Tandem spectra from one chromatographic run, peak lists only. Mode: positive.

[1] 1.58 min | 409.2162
229.0720 162 / 227.1247 2477 / 197.1143 792 / 195.0987 3342 / 183.0984 567 / 165.0881 4380 / 152.0765 258 / 151.0725 10000 / 74.0963 661 / 69.0698 167

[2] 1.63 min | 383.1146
337.0728 2216 / 319.0364 2092 / 303.0285 2346 / 302.0334 3088 / 301.0311 10000 / 291.0288 1816 / 290.0341 2098 / 289.0314 8062 / 259.0201 2092 / 247.0206 1249

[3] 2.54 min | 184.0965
184.0950 10000 / 167.0700 2534 / 165.0907 1871 / 139.0751 5004 / 125.0595 4630 / 123.0802 1558 / 123.0438 2563 / 111.0439 1795 / 93.0697 1645 / 81.0698 1764

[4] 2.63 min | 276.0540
276.0542 1014 / 271.0486 6265 / 259.0596 742 / 254.0416 685 / 253.0380 10000 / 235.0269 884 / 230.0842 1193 / 201.9988 786 / 186.0580 1300 / 174.0040 1115

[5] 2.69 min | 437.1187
437.1179 1986 / 301.0657 985 / 300.1024 1792 / 277.0658 1048 / 260.0586 607 / 259.0553 10000 / 241.0443 7563 / 231.0630 1306 / 197.0806 961 / 137.0595 1797

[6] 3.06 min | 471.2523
345.1640 1669 / 239.1247 3564 / 225.1091 8477 / 195.0986 9058 / 183.0987 5103 / 177.0880 1439 / 165.0881 5674 / 163.0724 10000 / 153.0881 5391 / 151.0725 8735

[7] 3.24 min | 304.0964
281.0805 878 / 276.0750 2505 / 260.0891 1327 / 259.0680 520 / 258.0645 10000 / 240.0537 1620 / 222.0423 339 / 219.0648 242 / 197.0480 257 / 113.0595 1365

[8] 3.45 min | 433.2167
378.0501 402 / 251.1386 1898 / 224.1470 775 / 223.1437 10000 / 218.1278 613 / 217.1261 619 / 216.1228 575 / 196.1524 652 / 195.1489 8672 / 167.1541 1059

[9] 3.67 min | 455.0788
455.0802 352 / 437.0682 399 / 333.0750 1472 / 317.0765 533 / 316.0714 4558 / 315.0647 8584 / 307.0596 571 / 288.0744 1631 / 287.0698 10000 / 259.0747 397

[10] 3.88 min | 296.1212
296.1204 1448 / 278.1103 1510 / 277.1061 5610 / 260.1001 2512 / 259.0938 10000 / 241.0858 4763 / 231.1026 1873 / 217.0857 5845 / 205.0857 1989 / 203.1071 2112

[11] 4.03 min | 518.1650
303.0496 1835 / 257.0441 274 / 231.0648 761 / 199.1157 562 / 198.1123 10000 / 181.0856 406 / 165.0880 266 / 153.0907 656 / 139.0730 350 / 139.0389 332

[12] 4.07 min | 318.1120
299.0911 169 / 295.0960 1281 / 291.0938 169 / 290.0907 2688 / 277.0857 229 / 273.0836 609 / 272.0803 10000 / 254.0694 1404 / 236.0578 391 / 229.0744 243

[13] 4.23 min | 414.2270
414.2320 10000 / 245.1896 7783 / 227.1791 7129 / 189.1272 3274 / 188.0551 9502 / 171.1165 3396 / 170.0445 4626 / 152.0340 5435 / 102.0548 4424 / 58.0653 3135

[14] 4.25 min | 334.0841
334.0837 2603 / 311.0683 2092 / 294.0607 866 / 293.0578 10000 / 289.0529 682 / 288.0524 6812 / 270.0419 6494 / 252.0303 704 / 176.9842 505 / 158.9737 839

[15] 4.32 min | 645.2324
449.1310 1044 / 448.1279 7935 / 393.0683 1006 / 392.0654 10000 / 374.0548 436 / 350.0552 285 / 345.0157 680 / 336.0031 1769 / 334.9944 239 / 198.1118 207

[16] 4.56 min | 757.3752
438.2179 1562 / 437.2149 10000 / 419.2045 123 / 401.1939 447 / 344.1539 231 / 343.1508 2076 / 211.0841 112 / 203.1039 573 / 163.0362 234

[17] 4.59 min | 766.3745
440.2341 560 / 439.2305 2247 / 438.2180 1527 / 437.2151 10000 / 417.2489 194 / 401.1938 388 / 353.1543 344 / 352.1512 2957 / 134.0963 320 / 58.0653 147

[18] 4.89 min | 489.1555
449.1314 1019 / 448.1283 6821 / 393.0686 1193 / 392.0657 10000 / 391.0573 345 / 374.0554 539 / 350.0551 409 / 345.0161 977 / 336.0034 2056 / 334.9952 332

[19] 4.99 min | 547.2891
547.2848 7461 / 529.2786 8794 / 471.2367 6216 / 425.2679 10000 / 407.2572 9463 / 385.2733 8818 / 283.1691 4717 / 123.0803 4656 / 113.0595 6924 / 85.0647 9590

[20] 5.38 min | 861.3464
574.2132 283 / 456.2348 809 / 449.1314 1304 / 448.1281 10000 / 393.0686 1131 / 392.0656 9800 / 385.1984 649 / 374.0546 416 / 345.0146 468 / 336.0031 1265

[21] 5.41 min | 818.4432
457.2379 478 / 456.2347 2942 / 421.2171 1803 / 420.2137 5405 / 402.2033 334 / 386.2012 1212 / 385.1977 10000 / 245.1508 2737 / 192.0264 1005 / 163.0363 864

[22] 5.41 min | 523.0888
523.0919 10000 / 505.1056 2115 / 468.0316 665 / 467.0290 5947 / 466.0215 478 / 428.0185 399 / 411.0136 748 / 363.0143 463 / 362.0076 1294 / 345.0046 421

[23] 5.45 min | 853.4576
456.2348 1650 / 448.1284 1688 / 439.2274 4675 / 438.2241 10000 / 420.2168 8247 / 419.1745 5049 / 395.2012 1393 / 394.1978 3203 / 392.0658 1429 / 192.0266 1467

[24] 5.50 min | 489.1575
449.1311 1016 / 448.1280 7144 / 393.0684 1139 / 392.0655 10000 / 374.0551 535 / 350.0551 380 / 345.0157 912 / 336.0031 2025 / 334.9949 314 / 278.9819 337

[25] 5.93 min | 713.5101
318.2995 789 / 300.2891 319 / 298.2735 1541 / 281.2664 1672 / 280.2630 10000 / 250.2525 536 / 95.0854 490 / 81.0698 438 / 67.0543 305 / 60.0446 514

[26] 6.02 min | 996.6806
680.3086 244 / 609.2596 248 / 465.1300 197 / 319.3027 886 / 318.2994 10000 / 301.2925 180 / 300.2890 2108 / 282.2786 1836 / 270.2786 255 / 264.2679 209

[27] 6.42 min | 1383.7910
704.3882 1409 / 703.3848 10000 / 542.3379 103 / 541.3337 1097 / 365.1047 144

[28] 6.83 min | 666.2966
666.2950 4143 / 623.2766 2776 / 596.2485 1714 / 595.2458 8765 / 452.1185 1040 / 451.1157 10000 / 424.1283 2644 / 412.1565 3196 / 407.1259 1444 / 350.0556 1255

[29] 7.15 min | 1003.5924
681.3119 1710 / 680.3091 9521 / 637.2914 2920 / 610.2632 1766 / 609.2600 10000 / 465.1308 8638 / 440.1882 1165 / 438.1433 1772 / 421.1412 1083 / 412.1559 3450

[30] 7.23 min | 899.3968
681.3128 2056 / 680.3095 7930 / 637.2919 2900 / 610.2633 2271 / 609.2603 10000 / 466.1340 1215 / 465.1309 8564 / 440.1881 1255 / 438.1431 1996 / 412.1561 4404

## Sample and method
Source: Alternaria
Instrument: Q Exactive
Study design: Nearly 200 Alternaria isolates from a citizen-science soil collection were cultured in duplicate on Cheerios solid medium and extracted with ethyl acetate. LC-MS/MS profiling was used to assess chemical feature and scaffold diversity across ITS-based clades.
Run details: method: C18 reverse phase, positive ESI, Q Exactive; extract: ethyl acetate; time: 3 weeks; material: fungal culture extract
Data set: Chemical and Genetic Fungal Diversity
MassIVE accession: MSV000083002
